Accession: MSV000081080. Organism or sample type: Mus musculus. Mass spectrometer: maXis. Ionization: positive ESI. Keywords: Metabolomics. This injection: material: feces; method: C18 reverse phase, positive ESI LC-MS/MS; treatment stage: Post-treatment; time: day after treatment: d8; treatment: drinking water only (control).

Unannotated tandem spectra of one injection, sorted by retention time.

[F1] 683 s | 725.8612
[157.110,2] [244.172,2] [380.761,2] [409.287,2] [438.301,3] [438.808,3] [467.833,3] [525.372,3] [554.387,2] [621.441,2] [622.469,2] [689.475,2] [706.179,12] [706.515,11] [706.845,7] [707.182,3] [722.521,2] [725.862,100]

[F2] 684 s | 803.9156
[267.190,5] [438.806,7] [439.287,7] [467.807,5] [468.326,6] [475.318,7] [525.373,7] [584.890,6] [680.497,6] [730.005,5] [740.207,10] [754.883,14] [755.220,13] [755.544,18] [755.876,7] [756.210,8] [784.868,5] [803.916,100]

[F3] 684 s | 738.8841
[117.099,45] [313.210,46] [344.232,51] [373.250,70] [380.256,57] [402.278,72] [409.286,52] [431.295,100] [438.306,71] [460.313,42] [489.342,74] [496.850,46] [547.390,43] [621.445,43] [679.479,48] [736.516,73] [736.763,80] [737.021,91]

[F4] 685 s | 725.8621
[117.096,1] [380.261,2] [409.282,4] [409.785,2] [438.306,5] [447.310,2] [467.333,3] [496.352,2] [505.355,1] [525.376,2] [525.881,2] [564.404,1] [583.419,1] [583.915,1] [679.497,1] [706.178,3] [706.512,3] [725.862,100]

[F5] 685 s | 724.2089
[175.139,35] [186.130,54] [313.212,45] [380.258,52] [389.268,44] [409.284,80] [438.307,45] [447.313,37] [496.346,65] [496.857,50] [505.355,67] [525.874,37] [554.387,45] [583.415,37] [720.853,43] [721.188,100] [721.521,54] [721.857,49]

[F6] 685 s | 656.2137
[79.075,9] [116.086,10] [255.060,13] [293.196,10] [410.266,10] [437.286,9] [449.296,14] [475.340,10] [489.345,13] [561.060,10] [576.067,9] [592.923,10] [612.424,10] [652.477,10] [652.968,11] [653.421,11] [654.052,9] [656.214,100]

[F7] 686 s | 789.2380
[99.086,4] [223.154,7] [405.265,4] [417.291,7] [431.316,4] [447.309,8] [561.393,5] [707.523,5] [714.745,4] [736.530,5] [740.205,20] [740.538,27] [740.871,22] [741.203,8] [741.540,7] [742.195,5] [783.493,4] [789.239,100]

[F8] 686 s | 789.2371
[186.132,5] [194.125,5] [388.270,5] [389.270,4] [417.281,4] [446.797,4] [447.324,8] [533.375,4] [725.532,4] [725.640,4] [725.861,6] [740.203,17] [740.538,20] [740.879,16] [741.207,11] [741.551,7] [786.262,4] [789.237,100]

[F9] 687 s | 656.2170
[97.072,6] [149.001,7] [158.105,7] [380.252,6] [389.263,7] [430.947,7] [446.300,7] [468.674,6] [475.317,10] [482.832,6] [496.845,8] [507.667,6] [511.365,7] [591.419,8] [591.946,6] [599.215,7] [653.424,7] [656.215,100]

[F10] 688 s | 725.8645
[186.134,1] [380.261,1] [409.286,2] [409.784,1] [438.306,3] [438.812,1] [447.315,2] [467.331,2] [467.828,1] [496.350,2] [496.855,1] [505.357,1] [525.877,1] [554.396,1] [621.446,1] [679.494,1] [706.511,1] [725.865,100]

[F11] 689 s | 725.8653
[175.141,1] [186.130,1] [313.213,1] [380.262,1] [380.764,1] [389.274,2] [409.286,2] [409.787,1] [438.306,2] [438.810,1] [447.315,1] [467.331,2] [496.354,1] [505.360,1] [525.376,1] [621.451,1] [679.488,1] [725.866,100]

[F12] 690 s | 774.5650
[409.787,6] [431.295,6] [438.304,6] [438.813,6] [453.321,5] [482.330,5] [483.327,6] [525.870,6] [569.901,6] [725.532,32] [725.861,49] [726.197,35] [726.533,13] [726.859,15] [727.196,8] [737.525,5] [755.208,7] [774.569,100]

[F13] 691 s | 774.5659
[158.969,4] [186.133,4] [197.127,4] [205.199,3] [393.292,3] [396.274,3] [464.837,3] [511.372,3] [549.394,4] [725.529,18] [725.868,31] [725.982,4] [726.199,18] [726.532,19] [726.862,13] [727.195,7] [770.244,3] [774.567,100]

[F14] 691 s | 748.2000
[156.105,6] [438.308,8] [496.358,5] [703.985,5] [714.747,6] [715.266,6] [721.548,5] [725.531,86] [725.867,100] [726.022,9] [726.200,77] [726.325,9] [726.534,34] [726.869,19] [727.220,14] [742.416,7] [744.876,14] [745.207,9]

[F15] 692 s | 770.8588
[409.284,7] [424.290,6] [438.812,6] [447.311,6] [453.315,5] [460.322,6] [482.346,6] [569.377,6] [569.906,6] [676.488,6] [725.532,75] [725.867,94] [726.202,100] [726.537,29] [726.870,16] [727.008,6] [727.545,8] [761.052,5]

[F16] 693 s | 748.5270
[161.127,5] [409.784,6] [417.275,4] [645.698,5] [711.167,5] [714.542,5] [715.021,5] [715.489,4] [725.531,100] [725.863,72] [726.199,68] [726.537,29] [726.884,11] [727.205,10] [744.525,5] [744.903,7] [745.215,9] [745.543,7]

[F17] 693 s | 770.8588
[380.776,10] [395.271,10] [424.297,8] [424.791,12] [482.345,8] [511.357,12] [540.382,10] [621.440,8] [627.444,8] [679.494,12] [725.529,65] [725.866,87] [726.202,100] [726.531,36] [726.858,16] [727.194,9] [728.190,9] [740.540,7]

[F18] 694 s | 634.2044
[99.088,14] [115.087,13] [117.117,14] [158.974,25] [163.008,17] [295.209,13] [313.210,13] [346.230,14] [363.213,14] [372.248,13] [373.765,13] [395.254,13] [424.284,13] [478.680,13] [535.366,14] [597.456,13] [604.532,13] [634.205,100]

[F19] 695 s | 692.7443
[188.097,15] [255.068,20] [330.217,15] [344.996,15] [359.748,16] [417.807,15] [435.289,18] [450.982,17] [509.351,16] [534.033,17] [548.399,16] [581.374,17] [591.417,16] [678.744,16] [679.231,15] [689.254,15] [689.513,15] [692.740,100]

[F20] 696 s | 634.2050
[157.130,12] [158.974,10] [180.118,7] [315.208,11] [329.259,7] [329.297,7] [333.198,8] [343.235,7] [357.744,8] [388.267,8] [396.251,7] [462.323,8] [525.882,13] [548.375,10] [554.389,8] [579.455,8] [630.238,9] [634.206,100]

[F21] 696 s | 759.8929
[289.007,4] [351.236,5] [373.759,4] [375.255,3] [402.281,4] [467.329,5] [489.850,4] [554.903,4] [603.447,4] [692.989,3] [693.502,4] [725.524,5] [737.506,3] [738.540,3] [740.207,9] [741.220,4] [748.547,3] [759.888,100]

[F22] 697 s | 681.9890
[223.812,12] [268.926,11] [338.213,11] [359.237,16] [417.783,17] [421.297,11] [425.285,15] [475.836,11] [490.919,11] [519.355,15] [552.073,10] [570.395,11] [575.089,11] [634.197,11] [645.233,14] [678.263,10] [678.468,16] [681.991,100]

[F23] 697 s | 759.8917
[108.092,4] [117.095,4] [175.143,3] [331.221,4] [344.235,3] [375.251,4] [402.269,3] [431.302,3] [433.300,5] [438.809,3] [459.320,4] [460.791,3] [460.827,3] [518.378,5] [723.517,4] [740.886,4] [754.889,3] [759.892,100]

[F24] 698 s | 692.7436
[137.050,11] [338.223,12] [343.226,11] [389.248,11] [395.282,13] [412.275,12] [421.946,12] [436.293,11] [460.318,17] [493.340,11] [510.375,12] [511.366,16] [571.076,11] [585.904,11] [597.923,11] [687.958,12] [688.798,12] [692.740,100]

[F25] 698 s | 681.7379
[151.089,9] [303.201,11] [333.208,11] [343.234,11] [352.257,8] [369.259,10] [401.781,10] [419.284,12] [422.289,9] [438.822,9] [440.314,9] [446.287,9] [460.651,9] [488.337,9] [489.334,9] [496.352,14] [518.713,9] [681.737,100]

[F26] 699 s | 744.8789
[325.222,5] [351.242,7] [379.249,4] [438.801,5] [448.312,4] [496.357,8] [496.856,5] [641.456,5] [692.752,7] [725.527,28] [725.864,23] [726.202,23] [726.522,9] [739.898,5] [740.530,6] [741.030,6] [741.225,11] [744.878,100]

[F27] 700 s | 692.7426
[165.113,6] [330.229,7] [352.241,7] [361.232,7] [366.261,7] [393.256,6] [407.195,7] [417.264,7] [576.337,6] [576.915,6] [579.391,6] [609.434,6] [663.990,7] [687.321,7] [689.224,7] [689.470,7] [690.832,8] [692.740,100]

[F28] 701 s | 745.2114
[190.904,3] [244.172,4] [371.253,3] [380.260,3] [409.290,4] [410.281,3] [438.313,4] [467.336,4] [496.854,3] [505.374,3] [554.901,3] [725.531,18] [725.861,14] [726.009,3] [726.196,8] [726.526,3] [726.868,3] [745.212,100]

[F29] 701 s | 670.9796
[133.095,22] [158.971,21] [382.925,23] [395.265,25] [417.778,23] [439.287,32] [468.817,22] [491.354,25] [533.383,22] [598.920,31] [629.453,22] [653.220,25] [656.475,30] [663.744,31] [667.459,53] [667.719,30] [667.987,22] [670.980,100]

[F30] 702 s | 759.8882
[389.279,1] [402.279,1] [409.287,2] [431.301,1] [431.793,2] [467.331,3] [468.328,2] [489.349,2] [489.841,2] [496.352,2] [518.367,2] [518.871,2] [525.370,2] [547.381,2] [554.392,2] [670.981,2] [679.497,2] [759.890,100]

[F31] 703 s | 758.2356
[117.096,100] [186.130,62] [342.736,62] [373.255,49] [389.266,51] [402.280,52] [438.308,56] [489.343,51] [489.842,59] [496.349,73] [525.889,52] [547.384,72] [554.395,51] [576.409,57] [663.479,50] [723.518,55] [737.548,51] [740.285,48]

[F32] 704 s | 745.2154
[175.142,2] [331.230,2] [380.269,2] [380.766,3] [389.269,2] [409.283,3] [438.308,2] [447.314,2] [467.327,3] [505.353,2] [525.373,2] [554.398,3] [612.443,3] [621.448,2] [679.492,2] [725.523,3] [725.864,2] [745.214,100]

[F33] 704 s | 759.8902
[117.096,2] [233.185,2] [244.173,2] [344.228,2] [409.282,2] [429.307,3] [431.299,2] [433.303,3] [438.818,2] [447.313,2] [489.349,2] [518.365,2] [518.863,3] [549.387,2] [554.393,3] [563.401,3] [634.446,2] [759.889,100]

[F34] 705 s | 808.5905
[89.061,8] [267.178,8] [301.690,8] [322.217,8] [446.299,9] [498.875,8] [525.390,8] [562.410,14] [744.870,10] [745.217,22] [745.881,8] [759.559,23] [759.883,54] [760.221,37] [760.568,9] [764.873,9] [805.554,8] [808.592,100]

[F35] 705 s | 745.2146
[313.213,2] [342.236,1] [380.263,1] [380.766,2] [389.270,1] [409.287,2] [438.313,2] [447.313,2] [467.327,2] [467.829,1] [496.352,3] [525.377,2] [554.399,1] [554.899,1] [563.405,1] [725.527,1] [737.536,2] [745.216,100]

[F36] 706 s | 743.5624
[157.108,48] [175.139,50] [331.224,54] [380.262,63] [389.273,59] [409.287,45] [447.317,56] [467.329,76] [496.350,59] [525.379,44] [554.402,50] [583.931,50] [612.932,41] [621.454,66] [679.494,45] [738.542,51] [740.270,56] [740.526,100]

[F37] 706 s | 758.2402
[117.096,71] [186.132,60] [237.166,56] [380.263,100] [389.272,46] [402.283,73] [433.299,47] [438.816,47] [460.322,70] [489.341,73] [509.356,54] [518.369,46] [518.877,65] [519.383,50] [547.391,58] [576.414,59] [661.474,56] [661.991,62]

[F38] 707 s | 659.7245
[287.170,13] [297.218,12] [330.214,11] [366.247,13] [374.242,10] [375.265,10] [380.770,10] [395.783,12] [409.299,11] [435.966,11] [445.326,10] [453.311,13] [462.316,11] [489.357,11] [504.357,10] [623.205,10] [636.758,10] [659.725,100]

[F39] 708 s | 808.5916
[197.127,6] [233.187,7] [431.296,6] [446.299,6] [475.333,8] [504.359,6] [533.376,6] [682.011,7] [753.530,6] [759.558,17] [759.887,19] [760.222,28] [760.560,11] [760.883,6] [761.251,6] [803.795,7] [804.285,6] [808.591,100]

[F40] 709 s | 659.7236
[89.067,9] [115.083,9] [157.130,9] [293.204,8] [405.264,9] [407.273,8] [439.797,9] [440.961,8] [487.858,8] [518.884,8] [554.907,8] [569.391,13] [598.915,8] [612.438,12] [641.381,9] [647.867,10] [654.015,9] [659.724,100]

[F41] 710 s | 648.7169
[206.917,23] [292.698,23] [344.234,29] [367.229,22] [373.754,25] [381.783,24] [445.157,27] [445.313,41] [446.308,45] [452.305,24] [475.307,25] [479.307,23] [496.857,24] [504.870,25] [516.420,25] [540.882,25] [575.437,31] [648.721,100]

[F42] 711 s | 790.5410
[371.788,7] [419.283,8] [424.792,9] [438.300,8] [460.822,11] [482.847,11] [511.361,7] [569.413,10] [744.581,7] [744.881,84] [745.213,100] [745.551,76] [745.882,37] [746.218,7] [746.903,10] [777.096,7] [787.299,7] [788.923,9]

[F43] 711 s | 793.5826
[108.095,7] [172.114,12] [315.212,10] [331.234,10] [438.815,6] [453.320,11] [496.831,6] [506.354,7] [707.271,6] [744.877,65] [745.214,51] [745.549,47] [745.671,7] [745.880,41] [746.222,16] [746.552,18] [791.589,7] [793.578,100]

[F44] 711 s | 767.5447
[168.072,8] [295.121,8] [505.836,7] [596.417,8] [654.961,7] [696.007,8] [726.883,9] [744.877,87] [745.213,100] [745.389,8] [745.543,59] [745.888,17] [746.228,12] [746.485,13] [763.907,10] [764.563,12] [764.754,10] [765.309,9]

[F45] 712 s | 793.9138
[87.051,5] [247.130,4] [375.246,5] [395.270,4] [482.834,6] [489.339,4] [569.400,4] [569.898,6] [598.407,7] [709.512,5] [710.514,5] [726.231,5] [744.878,12] [745.215,42] [745.551,21] [745.883,7] [746.224,11] [793.916,100]

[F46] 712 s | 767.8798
[158.969,9] [329.255,8] [526.365,8] [648.950,8] [707.529,10] [744.881,72] [745.136,9] [745.210,100] [745.548,77] [745.664,8] [745.882,24] [746.096,8] [746.209,8] [746.538,11] [764.549,9] [764.897,9] [765.236,12] [765.852,8]

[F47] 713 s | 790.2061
[103.083,8] [420.277,8] [438.313,8] [467.324,11] [482.327,8] [496.365,8] [505.372,9] [556.903,8] [593.457,9] [744.879,62] [745.081,10] [745.213,100] [745.544,96] [745.645,9] [745.881,28] [746.218,12] [755.211,8] [764.890,8]

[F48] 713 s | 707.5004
[158.967,13] [280.163,14] [372.253,13] [377.250,14] [468.828,15] [480.662,14] [482.345,20] [518.889,13] [552.722,17] [591.136,13] [597.398,14] [659.460,13] [670.482,14] [670.982,14] [671.965,22] [693.250,13] [695.958,16] [707.504,100]

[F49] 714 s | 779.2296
[208.144,18] [273.705,9] [342.229,11] [438.320,10] [459.274,9] [460.323,19] [460.813,9] [489.335,16] [525.880,12] [575.474,12] [576.887,10] [663.976,14] [759.560,9] [759.885,16] [760.216,16] [776.811,11] [777.045,9] [779.236,100]

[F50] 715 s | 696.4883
[158.093,12] [158.971,11] [215.144,11] [254.065,18] [402.278,11] [438.323,12] [451.798,11] [542.650,14] [563.383,13] [584.908,12] [586.751,14] [613.925,11] [657.950,15] [667.926,12] [672.739,11] [676.984,13] [691.869,12] [696.488,100]

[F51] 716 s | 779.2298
[101.106,8] [186.132,9] [317.208,9] [380.752,7] [431.297,14] [460.822,7] [467.330,7] [473.165,9] [495.357,10] [496.344,8] [517.867,8] [583.423,9] [659.976,11] [745.206,13] [762.762,10] [767.211,8] [776.600,7] [779.221,100]

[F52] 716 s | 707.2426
[133.089,17] [297.199,15] [322.211,15] [331.228,17] [387.207,15] [402.270,19] [409.339,16] [411.929,15] [438.311,17] [479.996,15] [495.343,16] [506.834,16] [595.418,17] [613.939,16] [659.981,16] [671.208,24] [692.475,15] [707.242,100]

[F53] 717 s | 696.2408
[255.065,17] [359.231,11] [388.250,11] [412.943,10] [445.288,10] [468.322,18] [542.054,9] [547.381,13] [577.877,10] [591.109,10] [626.438,10] [657.967,10] [680.403,9] [681.747,12] [685.969,10] [691.541,10] [692.716,10] [696.244,100]

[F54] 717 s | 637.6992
[90.981,19] [151.089,17] [158.969,21] [175.140,17] [176.141,17] [182.968,16] [193.040,16] [247.048,16] [281.194,16] [380.255,16] [406.934,17] [437.208,23] [467.822,22] [475.816,16] [490.846,21] [551.724,17] [632.451,16] [637.700,100]

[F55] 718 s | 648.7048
[99.085,10] [232.122,10] [287.138,10] [313.219,13] [345.210,11] [376.261,10] [380.255,13] [432.280,11] [438.309,10] [460.314,12] [467.826,10] [479.325,12] [487.349,10] [548.370,14] [587.811,10] [605.430,14] [615.886,10] [648.708,100]

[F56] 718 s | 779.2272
[99.088,4] [115.081,4] [120.994,4] [186.128,4] [233.180,5] [331.224,7] [343.213,4] [467.321,4] [475.177,4] [496.347,6] [518.360,7] [546.602,4] [547.377,4] [605.422,6] [663.466,4] [728.012,5] [740.764,4] [779.225,100]

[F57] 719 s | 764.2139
[90.982,9] [157.090,8] [313.710,7] [331.217,8] [381.268,10] [409.286,11] [447.307,9] [468.323,11] [496.341,11] [505.351,7] [613.421,7] [744.876,23] [745.207,34] [745.519,19] [745.552,14] [745.863,12] [760.545,10] [764.215,100]

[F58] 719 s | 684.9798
[333.192,24] [343.233,27] [388.706,25] [467.318,23] [489.661,25] [547.383,26] [562.897,30] [576.061,27] [600.424,26] [648.696,23] [648.743,28] [670.960,28] [681.180,23] [681.740,23] [681.991,56] [682.237,31] [682.725,31] [684.980,100]

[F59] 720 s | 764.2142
[367.225,6] [409.277,6] [409.776,6] [438.310,10] [467.817,7] [641.466,14] [641.947,7] [725.747,6] [727.242,6] [744.871,15] [745.195,26] [745.534,19] [745.869,8] [746.194,9] [760.558,8] [761.799,8] [762.261,6] [764.212,100]

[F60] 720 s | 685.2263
[107.020,12] [174.075,12] [244.165,14] [343.229,12] [388.756,12] [425.268,12] [551.389,12] [599.402,12] [629.212,12] [648.716,13] [648.947,13] [663.123,12] [670.968,13] [680.918,14] [681.604,12] [681.964,18] [682.231,12] [685.227,100]

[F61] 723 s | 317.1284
[107.055,13] [133.933,25] [135.925,12] [137.928,14] [151.948,10] [171.115,16] [176.044,9] [181.028,12] [209.169,13] [213.115,11] [214.123,13] [217.124,10] [220.878,10] [237.117,13] [257.200,10] [269.190,16] [315.190,11] [317.129,100]

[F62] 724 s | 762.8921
[255.071,42] [313.713,67] [380.252,48] [409.272,64] [438.303,54] [438.807,40] [447.301,75] [467.318,54] [496.339,65] [496.846,100] [525.367,48] [525.859,62] [554.379,50] [583.408,41] [583.902,41] [632.447,50] [642.456,51] [759.544,85]

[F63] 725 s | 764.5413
[157.106,3] [157.126,2] [186.132,2] [313.204,2] [380.758,2] [389.268,2] [409.272,3] [438.294,6] [467.828,2] [496.348,3] [524.849,2] [525.367,4] [554.386,2] [563.393,3] [737.519,2] [744.852,3] [759.200,2] [764.540,100]

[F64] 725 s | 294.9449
[74.949,13] [93.959,10] [115.967,100] [117.961,29] [118.071,12] [119.063,10] [119.954,17] [133.977,14] [135.946,9] [135.976,9] [138.093,8] [138.985,11] [158.968,26] [198.228,9] [211.944,9] [213.948,9] [248.005,11] [248.165,9]

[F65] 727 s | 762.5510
[313.204,43] [331.214,46] [342.220,53] [409.275,60] [438.296,51] [447.299,57] [448.305,44] [467.312,79] [468.318,66] [496.340,100] [505.336,45] [525.365,47] [554.375,56] [679.475,58] [737.520,73] [743.758,51] [744.013,51] [760.195,45]

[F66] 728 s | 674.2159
[231.097,9] [287.128,12] [317.696,10] [374.735,9] [380.253,9] [393.249,9] [455.650,8] [482.320,15] [525.360,11] [528.016,9] [538.380,9] [548.368,16] [584.420,9] [599.404,18] [638.451,10] [665.828,9] [670.713,13] [674.214,100]

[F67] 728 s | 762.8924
[157.104,92] [351.729,53] [389.254,100] [409.271,52] [409.780,54] [410.274,43] [438.299,47] [439.295,38] [447.300,86] [467.317,98] [467.818,44] [496.341,46] [503.326,37] [505.347,64] [525.355,38] [554.386,64] [737.518,51] [759.867,59]

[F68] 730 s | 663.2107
[90.981,19] [253.056,16] [292.975,15] [314.188,18] [326.119,16] [374.249,16] [391.037,15] [395.259,16] [446.296,16] [511.336,18] [517.857,19] [518.368,16] [524.861,17] [533.385,15] [618.804,19] [628.086,15] [633.929,17] [663.209,100]

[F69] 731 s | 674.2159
[327.242,8] [339.192,6] [357.738,6] [396.263,11] [449.965,6] [473.168,6] [496.356,9] [503.343,6] [507.996,6] [518.853,6] [523.343,9] [547.368,6] [613.927,7] [619.778,6] [623.431,6] [642.923,8] [656.479,6] [674.218,100]

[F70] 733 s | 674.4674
[90.979,17] [135.022,11] [158.966,17] [235.029,13] [351.747,11] [371.747,11] [391.949,11] [438.301,14] [490.870,11] [496.829,12] [546.373,12] [583.395,16] [587.071,12] [609.418,11] [635.415,11] [647.615,12] [648.572,12] [674.465,100]

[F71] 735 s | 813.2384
[157.098,8] [172.112,7] [177.122,7] [237.165,7] [395.255,10] [453.809,7] [482.321,8] [612.918,7] [764.207,9] [764.538,31] [764.791,8] [764.874,43] [765.201,21] [765.543,16] [781.018,8] [794.202,8] [807.484,8] [813.238,100]

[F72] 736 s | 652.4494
[162.996,21] [293.216,20] [386.252,22] [409.772,22] [431.287,21] [435.252,21] [438.295,20] [439.309,21] [455.315,22] [467.827,22] [468.806,20] [474.327,20] [504.333,20] [509.736,22] [583.905,20] [584.405,29] [649.682,27] [652.454,100]

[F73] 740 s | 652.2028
[178.904,11] [184.983,11] [223.146,10] [255.074,11] [306.194,12] [321.702,11] [366.236,10] [381.729,10] [388.251,11] [435.953,10] [438.283,15] [475.328,12] [511.839,12] [533.857,10] [547.893,10] [569.389,12] [603.411,10] [652.201,100]

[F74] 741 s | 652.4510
[148.990,15] [172.115,13] [213.013,12] [294.164,12] [315.231,12] [377.245,12] [388.753,12] [396.940,12] [417.791,15] [425.933,14] [433.287,17] [487.331,12] [563.387,20] [580.381,14] [623.403,11] [637.728,16] [650.447,13] [652.453,100]
